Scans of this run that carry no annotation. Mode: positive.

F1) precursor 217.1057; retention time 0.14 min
MZ | relative abundance
:-: | :-:
54.9867 | 90
98.9732 | 999
114.9131 | 75
116.9845 | 127
129.0467 | 42
129.0688 | 42
132.9846 | 59
155.0669 | 224
156.9269 | 46
156.9888 | 74
157.0133 | 571
157.0940 | 37
159.0268 | 111
173.0766 | 135
174.9382 | 54
175.0293 | 97
199.0418 | 42
200.0905 | 42

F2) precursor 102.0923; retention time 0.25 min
MZ | relative abundance
:-: | :-:
58.0661 | 46
60.0452 | 999
60.0815 | 315
102.0893 | 760

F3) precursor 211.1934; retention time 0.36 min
MZ | relative abundance
:-: | :-:
88.0736 | 22
88.1108 | 999
151.0708 | 24
151.1085 | 21
165.0612 | 153
165.0877 | 25
193.0828 | 28

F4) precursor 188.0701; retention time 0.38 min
MZ | relative abundance
:-: | :-:
55.0542 | 17
104.9924 | 631
105.9948 | 677
112.8945 | 260
114.8961 | 121
118.0649 | 121
188.0695 | 999

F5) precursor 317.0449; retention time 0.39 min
MZ | relative abundance
:-: | :-:
136.9395 | 999
218.9427 | 370
234.9168 | 176

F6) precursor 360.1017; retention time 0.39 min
MZ | relative abundance
:-: | :-:
96.9264 | 53
98.9172 | 49
112.8948 | 632
114.8926 | 991
136.9400 | 177
180.9646 | 52
195.9757 | 100
258.9563 | 74
260.9282 | 54
261.9292 | 133
262.7579 | 209
262.9249 | 159
276.9031 | 234
277.9057 | 280
278.9002 | 999
284.8045 | 57
342.1333 | 100
360.1048 | 106

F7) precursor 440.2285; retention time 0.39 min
MZ | relative abundance
:-: | :-:
112.8952 | 999
114.8917 | 139
120.9648 | 54
136.9390 | 150
166.9490 | 68
178.0236 | 89
193.9965 | 87
218.9422 | 50
260.9289 | 106
268.8315 | 353
276.9010 | 669
284.8030 | 122
292.8760 | 436
300.9434 | 153
308.8466 | 62
342.0360 | 59
357.9967 | 72
440.2219 | 114

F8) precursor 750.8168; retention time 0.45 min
MZ | relative abundance
:-: | :-:
112.8954 | 114
136.9397 | 127
218.9434 | 134
234.9167 | 138
276.9025 | 108
292.8760 | 870
300.9458 | 96
308.8496 | 151
316.9200 | 294
332.8943 | 97
456.8829 | 184
472.8565 | 531
488.8295 | 158
496.9011 | 106
554.8599 | 415
570.8342 | 570
652.8380 | 477
750.8155 | 999

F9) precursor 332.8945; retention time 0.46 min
MZ | relative abundance
:-: | :-:
136.9401 | 999
234.9169 | 655
332.8940 | 118

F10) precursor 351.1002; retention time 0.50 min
MZ | relative abundance
:-: | :-:
94.9276 | 14
104.9938 | 79
112.8962 | 39
114.8932 | 21
136.9389 | 29
146.9031 | 6
186.9952 | 106
235.0951 | 30
252.9184 | 51
253.1079 | 23
268.8329 | 40
268.9996 | 84
269.0331 | 16
269.1319 | 44
277.0599 | 16
333.1740 | 27
333.2409 | 9
351.1009 | 999

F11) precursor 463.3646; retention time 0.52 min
MZ | relative abundance
:-: | :-:
88.1128 | 534
376.2592 | 101
463.3633 | 999

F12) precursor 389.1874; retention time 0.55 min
MZ | relative abundance
:-: | :-:
105.0694 | 473
106.0728 | 196
107.0774 | 86
121.0685 | 35
122.0667 | 30
191.1157 | 35
208.1436 | 41
209.1302 | 91
218.1243 | 34
219.1131 | 38
259.1472 | 41
275.1767 | 46
292.2046 | 54
335.2391 | 31
371.1779 | 33
371.2595 | 33
372.2309 | 49
389.1876 | 999

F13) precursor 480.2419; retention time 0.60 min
MZ | relative abundance
:-: | :-:
398.2411 | 999
480.2448 | 108

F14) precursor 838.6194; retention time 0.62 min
MZ | relative abundance
:-: | :-:
88.1122 | 35
376.2598 | 37
425.1360 | 111
453.1672 | 381
463.3639 | 999
838.6206 | 78

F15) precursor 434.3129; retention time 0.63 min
MZ | relative abundance
:-: | :-:
59.0621 | 134
107.0851 | 10
119.0847 | 77
120.0882 | 50
121.0926 | 11
135.0793 | 31
136.0832 | 14
137.0850 | 10
282.1443 | 6
283.1411 | 15
297.1194 | 6
374.2460 | 8
376.2603 | 36
389.1943 | 22
398.3138 | 7
416.3215 | 11
417.2176 | 141
434.3123 | 999

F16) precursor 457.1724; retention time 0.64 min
MZ | relative abundance
:-: | :-:
119.0852 | 60
208.1401 | 13
209.1267 | 13
219.1287 | 18
275.1729 | 5
276.1805 | 5
293.2120 | 5
302.1870 | 71
303.1883 | 26
355.1427 | 17
359.2490 | 12
376.2621 | 6
377.2621 | 125
399.2405 | 36
437.1878 | 19
439.3085 | 26
440.2112 | 32
457.1710 | 999

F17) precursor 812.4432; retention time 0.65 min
MZ | relative abundance
:-: | :-:
398.2410 | 999
425.1464 | 543
426.1495 | 519
812.4471 | 200

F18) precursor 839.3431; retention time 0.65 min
MZ | relative abundance
:-: | :-:
425.1440 | 115
453.1675 | 999
463.3637 | 79
464.3667 | 84
839.3535 | 109

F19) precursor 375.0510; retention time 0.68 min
MZ | relative abundance
:-: | :-:
88.1110 | 224
147.1145 | 109
149.0598 | 708
161.1332 | 379
211.1436 | 260
256.9608 | 560
293.2129 | 204
302.1834 | 830
326.2402 | 431
339.2628 | 165
357.2762 | 999
357.2889 | 169
358.2698 | 734

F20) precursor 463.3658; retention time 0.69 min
MZ | relative abundance
:-: | :-:
88.1129 | 649
376.2588 | 146
463.3633 | 999

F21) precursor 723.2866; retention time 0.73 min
MZ | relative abundance
:-: | :-:
337.1040 | 999
409.1740 | 224
723.2894 | 321

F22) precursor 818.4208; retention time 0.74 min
MZ | relative abundance
:-: | :-:
119.0847 | 110
135.0798 | 29
281.1385 | 46
331.1296 | 164
387.1925 | 999
404.2193 | 223
409.1747 | 94
415.2108 | 747
432.2037 | 59
432.2410 | 544
801.4002 | 50
818.4273 | 384

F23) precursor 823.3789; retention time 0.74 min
MZ | relative abundance
:-: | :-:
409.1742 | 123
437.1933 | 999
823.3788 | 326

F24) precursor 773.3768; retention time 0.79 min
MZ | relative abundance
:-: | :-:
175.0149 | 21
331.1302 | 428
387.1926 | 999
398.2409 | 574
773.3782 | 652

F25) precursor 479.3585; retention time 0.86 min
MZ | relative abundance
:-: | :-:
88.1126 | 287
102.1289 | 10
308.1963 | 18
374.2443 | 17
392.2567 | 50
392.2987 | 8
419.2189 | 19
419.3021 | 6
443.3149 | 9
462.2279 | 9
479.3598 | 999

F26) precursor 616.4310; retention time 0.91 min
MZ | relative abundance
:-: | :-:
230.2471 | 999
274.2746 | 51
557.1706 | 27
616.4331 | 368

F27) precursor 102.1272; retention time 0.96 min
MZ | relative abundance
:-: | :-:
58.0668 | 42
60.0470 | 866
60.0836 | 303
74.0989 | 63
102.1291 | 999

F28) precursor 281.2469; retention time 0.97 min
MZ | relative abundance
:-: | :-:
57.0724 | 46
81.0697 | 47
95.0884 | 51
99.0804 | 60
107.0852 | 45
121.0307 | 119
133.0630 | 110
149.0217 | 508
150.0262 | 748
151.0284 | 999
161.0337 | 71
161.0959 | 55
203.1057 | 62
207.0909 | 256
221.1181 | 51
253.2527 | 96
263.1589 | 42
263.2365 | 172

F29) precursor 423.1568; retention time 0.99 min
MZ | relative abundance
:-: | :-:
81.0737 | 48
85.0296 | 106
133.0985 | 25
147.1156 | 13
176.0186 | 14
180.9765 | 29
286.9678 | 55
340.9421 | 60
350.1003 | 386
378.2674 | 115
391.2522 | 64
405.3317 | 108
406.1615 | 460
423.1548 | 999

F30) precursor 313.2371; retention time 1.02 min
MZ | relative abundance
:-: | :-:
91.0548 | 732
121.0280 | 29
149.0227 | 999
205.0855 | 197
239.0697 | 34

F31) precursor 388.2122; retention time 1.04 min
MZ | relative abundance
:-: | :-:
101.0603 | 169
111.0444 | 183
129.0537 | 258
133.0845 | 129
147.0682 | 97
175.0149 | 490
176.0191 | 219
259.0729 | 197
276.0706 | 113
315.1342 | 368
328.0772 | 266
331.1305 | 300
332.1320 | 802
343.1501 | 138
353.2713 | 140
371.1964 | 999
371.2271 | 167
371.3174 | 351

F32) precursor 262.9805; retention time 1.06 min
MZ | relative abundance
:-: | :-:
83.0005 | 311
95.0507 | 70
101.0081 | 535
104.9912 | 545
119.0173 | 156
143.0150 | 214
143.0534 | 808
161.0291 | 79
161.0634 | 368
161.0935 | 178
162.0072 | 68
180.9745 | 256
203.0781 | 127
203.1107 | 438
221.1193 | 159
234.0585 | 219
245.2234 | 84
262.9802 | 999

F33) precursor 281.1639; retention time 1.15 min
MZ | relative abundance
:-: | :-:
57.0718 | 60
58.0736 | 27
95.0860 | 32
121.0271 | 58
122.0320 | 39
123.0322 | 27
149.0222 | 670
150.0257 | 792
151.0274 | 999
167.0389 | 30
175.1449 | 24
205.0843 | 45
206.0874 | 67
207.0900 | 97
263.2350 | 39
281.1645 | 144

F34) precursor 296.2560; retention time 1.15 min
MZ | relative abundance
:-: | :-:
57.0725 | 21
65.0413 | 27
121.0263 | 63
149.0224 | 999
205.0856 | 157
206.0869 | 31
223.0949 | 21
279.1588 | 301
296.2551 | 507

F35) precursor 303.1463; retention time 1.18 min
MZ | relative abundance
:-: | :-:
86.0927 | 11
133.1022 | 13
136.9304 | 27
145.1022 | 14
147.0733 | 28
147.1126 | 69
155.1062 | 57
184.0697 | 15
220.9738 | 68
230.0994 | 69
243.0366 | 18
255.2228 | 54
303.1441 | 999

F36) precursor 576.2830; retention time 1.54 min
MZ | relative abundance
:-: | :-:
88.1115 | 30
104.1075 | 27
146.9797 | 55
184.0728 | 24
313.2743 | 106
455.1894 | 64
459.2465 | 402
473.2008 | 66
499.3233 | 28
516.2389 | 61
518.3203 | 999
546.2949 | 32
558.4427 | 32
559.2681 | 28
576.2792 | 902

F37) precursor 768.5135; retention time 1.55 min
MZ | relative abundance
:-: | :-:
104.1072 | 36
184.0733 | 16
313.2790 | 18
437.2022 | 102
459.2493 | 176
496.3362 | 19
518.3209 | 644
519.3254 | 36
521.3222 | 30
534.2734 | 13
534.2979 | 76
540.3055 | 25
559.1892 | 16
585.3868 | 28
594.3208 | 42
709.3699 | 22
766.0549 | 14
768.5079 | 999

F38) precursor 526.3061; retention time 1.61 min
MZ | relative abundance
:-: | :-:
104.1070 | 236
162.9450 | 52
184.0728 | 36
203.0078 | 90
262.0801 | 158
327.1969 | 49
385.2730 | 105
419.1870 | 90
455.3554 | 42
459.2485 | 267
474.7453 | 43
475.2203 | 138
483.2478 | 54
496.3392 | 65
496.7685 | 98
518.3218 | 339
519.3253 | 61
526.3032 | 999

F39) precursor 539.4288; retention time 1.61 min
MZ | relative abundance
:-: | :-:
223.1674 | 74
263.2397 | 91
277.2150 | 83
293.2506 | 96
361.2760 | 142
371.2884 | 72
379.2785 | 48
383.2909 | 49
391.3591 | 111
393.3653 | 148
437.2098 | 78
467.3900 | 54
485.3986 | 82
503.4073 | 760
518.3163 | 198
521.4226 | 999
522.4199 | 285
539.4265 | 723

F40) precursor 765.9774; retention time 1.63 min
MZ | relative abundance
:-: | :-:
104.1066 | 37
459.2479 | 242
518.3213 | 999
519.3254 | 129
765.9850 | 153

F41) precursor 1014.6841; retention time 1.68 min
MZ | relative abundance
:-: | :-:
104.1069 | 53
459.2478 | 233
460.2515 | 171
518.3222 | 999
519.3253 | 973
1011.3829 | 63

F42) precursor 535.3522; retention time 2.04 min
MZ | relative abundance
:-: | :-:
86.0965 | 45
104.1081 | 171
105.1107 | 55
146.9798 | 37
277.2120 | 106
328.2922 | 39
330.2958 | 33
363.1711 | 109
414.9464 | 43
415.1899 | 35
419.2288 | 62
434.1629 | 43
475.2682 | 150
475.2958 | 151
476.2261 | 96
476.2712 | 999
492.3462 | 44
504.3473 | 44

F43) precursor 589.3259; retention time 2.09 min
MZ | relative abundance
:-: | :-:
59.0619 | 180
335.2166 | 6
397.1944 | 9
504.3418 | 7
529.3197 | 5
531.3672 | 11
532.3465 | 10
589.3242 | 999

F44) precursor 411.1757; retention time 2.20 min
MZ | relative abundance
:-: | :-:
59.0634 | 25
133.0640 | 434
223.1667 | 45
267.1887 | 30
277.1027 | 110
295.1934 | 35
306.1422 | 32
308.1556 | 32
309.1467 | 32
310.1691 | 999
312.1727 | 43
327.0794 | 102
328.1777 | 299
346.1909 | 112
351.1975 | 183
351.2250 | 302
393.2614 | 24
411.1767 | 853

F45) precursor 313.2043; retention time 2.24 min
MZ | relative abundance
:-: | :-:
65.0395 | 39
81.0730 | 20
91.0536 | 946
149.0226 | 999
205.0835 | 185
225.2172 | 23
295.1924 | 671
313.2018 | 334

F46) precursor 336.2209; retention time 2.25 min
MZ | relative abundance
:-: | :-:
295.1936 | 999
313.2054 | 443
331.2156 | 53
331.2332 | 25

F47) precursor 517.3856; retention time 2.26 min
MZ | relative abundance
:-: | :-:
237.1451 | 121
239.1586 | 40
249.1776 | 9
269.1389 | 7
275.1889 | 10
293.2015 | 12
301.2141 | 24
303.2275 | 29
321.2369 | 27
388.2475 | 14
397.1895 | 19
415.1480 | 18
457.1765 | 15
457.2514 | 22
458.2755 | 113
475.1899 | 13
499.3816 | 19
517.3857 | 999

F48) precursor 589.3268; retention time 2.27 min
MZ | relative abundance
:-: | :-:
59.0621 | 155
311.2534 | 22
426.3306 | 43
442.3199 | 9
529.3124 | 31
529.3351 | 10
529.3701 | 14
531.2750 | 19
531.3641 | 24
553.4210 | 10
557.3815 | 10
589.3273 | 999

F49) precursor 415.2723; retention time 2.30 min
MZ | relative abundance
:-: | :-:
295.1936 | 999
313.2046 | 408
331.2156 | 59
355.2149 | 128
355.2484 | 59
373.2249 | 52
373.2614 | 26
415.2753 | 32

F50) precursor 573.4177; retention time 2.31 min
MZ | relative abundance
:-: | :-:
146.9817 | 39
261.0423 | 45
279.0536 | 24
289.1441 | 17
291.1827 | 17
341.3049 | 62
387.3194 | 19
453.1836 | 396
457.3654 | 16
471.1904 | 203
471.2224 | 24
487.2697 | 16
487.2848 | 21
513.2358 | 16
513.3207 | 32
537.4319 | 17
555.4384 | 23
573.4156 | 999

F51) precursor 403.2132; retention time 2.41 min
MZ | relative abundance
:-: | :-:
55.0557 | 10
95.0855 | 9
123.1160 | 5
135.1161 | 5
283.2608 | 16
284.2569 | 31
321.2091 | 189
343.2013 | 52
361.2097 | 71
403.2113 | 999

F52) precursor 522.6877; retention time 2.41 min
MZ | relative abundance
:-: | :-:
86.0988 | 63
104.1084 | 264
124.9996 | 76
184.0724 | 999
339.2799 | 42
341.3046 | 83
403.2095 | 522
463.2233 | 73
477.2252 | 111
481.2466 | 25
492.3018 | 125
501.3040 | 76
504.3409 | 146
504.3550 | 76
504.4062 | 25
504.4252 | 101
505.4264 | 228

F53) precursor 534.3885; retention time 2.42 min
MZ | relative abundance
:-: | :-:
86.0998 | 26
104.1076 | 96
109.1034 | 20
121.1026 | 5
184.0711 | 67
308.2556 | 8
475.2099 | 31
475.2232 | 62
475.2760 | 21
517.3843 | 11
532.6683 | 44
534.3872 | 999

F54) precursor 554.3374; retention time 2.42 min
MZ | relative abundance
:-: | :-:
104.1072 | 408
146.9832 | 70
162.9446 | 110
203.0059 | 250
223.0359 | 43
262.0803 | 284
323.2228 | 52
398.0154 | 130
447.2148 | 145
459.2147 | 155
487.2764 | 170
496.3354 | 169
503.2436 | 81
503.2705 | 49
506.2882 | 171
524.7993 | 108
537.1892 | 67
554.3360 | 999

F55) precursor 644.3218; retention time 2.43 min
MZ | relative abundance
:-: | :-:
104.1077 | 19
203.0062 | 65
262.0816 | 71
304.0213 | 16
481.2088 | 45
487.2764 | 56
497.2603 | 25
528.2712 | 43
541.2184 | 389
541.2536 | 17
546.3458 | 153
546.3602 | 77
549.9955 | 17
562.3211 | 207
584.3160 | 27
585.3152 | 81
609.4359 | 41
644.3177 | 999

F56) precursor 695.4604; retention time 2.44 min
MZ | relative abundance
:-: | :-:
104.1064 | 91
203.0060 | 24
262.0799 | 39
524.7984 | 22
554.3316 | 999
554.8340 | 327
562.3130 | 57
605.1934 | 66
661.2094 | 23
664.2623 | 39
695.4606 | 224

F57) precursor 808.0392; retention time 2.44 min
MZ | relative abundance
:-: | :-:
104.1070 | 27
487.2764 | 209
488.2792 | 24
546.3500 | 999
547.3531 | 163
808.0306 | 132

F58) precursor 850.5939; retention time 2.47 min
MZ | relative abundance
:-: | :-:
104.1067 | 13
465.2349 | 168
487.2793 | 135
546.3528 | 622
568.3339 | 70
850.5884 | 999

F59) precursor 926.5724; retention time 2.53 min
MZ | relative abundance
:-: | :-:
262.0810 | 22
541.2200 | 49
644.3195 | 310
763.4554 | 124
866.5535 | 999
926.5728 | 190

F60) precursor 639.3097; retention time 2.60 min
MZ | relative abundance
:-: | :-:
337.0239 | 29
338.0274 | 31
339.0292 | 24
393.0871 | 19
394.0905 | 35
395.0920 | 32
470.1214 | 19
471.1244 | 26
526.1844 | 80
527.1874 | 168
582.2475 | 155
583.2507 | 632
639.3130 | 999

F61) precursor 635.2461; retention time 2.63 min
MZ | relative abundance
:-: | :-:
184.0720 | 437
185.0811 | 251
337.0173 | 338
337.2038 | 169
355.2127 | 839
477.3172 | 302
487.2816 | 305
494.3885 | 341
525.1676 | 879
531.2726 | 425
575.3621 | 110
579.1462 | 111
579.2294 | 222
581.2431 | 999
581.2675 | 333
604.8279 | 566
617.5033 | 229

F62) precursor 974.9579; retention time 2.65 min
MZ | relative abundance
:-: | :-:
581.2408 | 136
582.2443 | 20
637.3038 | 999
638.3069 | 185
639.3091 | 26
654.3297 | 171
655.3326 | 35
659.2858 | 700
660.2881 | 142
966.4455 | 33
966.9470 | 25
974.9567 | 586

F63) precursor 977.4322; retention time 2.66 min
MZ | relative abundance
:-: | :-:
659.2852 | 999
659.7852 | 31
660.2893 | 204
977.4355 | 771

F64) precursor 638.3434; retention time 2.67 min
MZ | relative abundance
:-: | :-:
337.0244 | 107
338.0280 | 64
393.0871 | 102
394.0909 | 91
469.1183 | 37
470.1222 | 79
525.1808 | 151
526.1845 | 337
581.2438 | 255
582.2462 | 999
636.2562 | 25

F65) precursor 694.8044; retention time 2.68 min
MZ | relative abundance
:-: | :-:
59.0626 | 463
337.0209 | 31
525.1789 | 75
579.5353 | 68
581.2424 | 420
582.2438 | 37
637.3044 | 999
638.3076 | 131
654.3359 | 28
656.2806 | 92
656.7818 | 38
665.2822 | 100
665.7822 | 68
686.2885 | 273
686.7915 | 132
693.1254 | 31
694.8023 | 431

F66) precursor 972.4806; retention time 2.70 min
MZ | relative abundance
:-: | :-:
525.1794 | 21
581.2422 | 169
582.2452 | 27
637.3049 | 999
638.3093 | 239
654.3312 | 296
655.3344 | 59
972.4813 | 138

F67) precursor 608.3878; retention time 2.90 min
MZ | relative abundance
:-: | :-:
104.1064 | 30
184.0731 | 161
295.2226 | 8
309.2799 | 27
313.1387 | 12
341.3028 | 13
488.3162 | 8
489.2603 | 39
526.2753 | 21
545.4613 | 20
548.3351 | 22
549.2838 | 29
549.3278 | 14
573.4473 | 38
591.3694 | 33
591.4574 | 57
606.4013 | 13
608.3845 | 999

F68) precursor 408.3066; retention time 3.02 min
MZ | relative abundance
:-: | :-:
81.0194 | 123
136.0731 | 44
150.0883 | 55
178.1187 | 94
192.1348 | 63
195.1209 | 62
206.1499 | 96
220.1666 | 65
221.1744 | 671
222.1822 | 69
248.1608 | 69
249.1687 | 50
250.1769 | 999
266.1714 | 311
362.3036 | 243
391.3412 | 46
406.2947 | 231
408.3081 | 745

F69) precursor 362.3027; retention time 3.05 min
MZ | relative abundance
:-: | :-:
55.0608 | 6
71.0890 | 19
81.0777 | 14
120.0992 | 16
132.0968 | 9
240.9825 | 12
241.9852 | 29
253.2518 | 23
271.2609 | 49
302.1432 | 26
327.2874 | 135
345.1487 | 14
345.2706 | 28
345.3027 | 132
362.3044 | 999

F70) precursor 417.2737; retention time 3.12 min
MZ | relative abundance
:-: | :-:
133.0989 | 14
136.1203 | 14
151.0727 | 22
163.1468 | 15
297.2432 | 20
335.1256 | 44
335.1470 | 15
353.3268 | 22
381.2975 | 122
417.2727 | 999

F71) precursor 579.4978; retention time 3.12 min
MZ | relative abundance
:-: | :-:
83.0850 | 31
88.1129 | 32
125.0944 | 33
139.1178 | 32
167.1048 | 23
171.1009 | 34
281.2471 | 23
300.1731 | 51
301.1410 | 926
307.2535 | 24
403.3504 | 32
405.3677 | 36
417.3711 | 28
449.3669 | 38
525.4703 | 62
543.4756 | 25
561.4886 | 413
579.4958 | 999

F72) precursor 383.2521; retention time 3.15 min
MZ | relative abundance
:-: | :-:
301.1406 | 107
323.2247 | 999
341.2346 | 396
359.2435 | 47
383.2528 | 310

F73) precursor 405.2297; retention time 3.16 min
MZ | relative abundance
:-: | :-:
55.0556 | 13
67.0553 | 18
81.0700 | 31
95.0850 | 22
121.0997 | 13
187.1454 | 15
195.1226 | 15
293.2408 | 27
307.2580 | 13
321.2739 | 17
323.2258 | 362
327.2884 | 17
341.2355 | 165
345.2136 | 58
345.3033 | 24
359.2429 | 48
364.2501 | 39
405.2274 | 999

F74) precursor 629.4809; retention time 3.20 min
MZ | relative abundance
:-: | :-:
167.0967 | 6
181.0119 | 6
199.0203 | 59
285.1628 | 11
453.3683 | 77
569.3760 | 28
571.3731 | 7
597.4487 | 14
612.4849 | 7
629.4792 | 999

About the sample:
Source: Homo sapiens
Preparation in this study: Serum lipid extraction.
Sample: material: serum; clinical group: benign multiple sclerosis; method: LC-QTOF positive mode
Data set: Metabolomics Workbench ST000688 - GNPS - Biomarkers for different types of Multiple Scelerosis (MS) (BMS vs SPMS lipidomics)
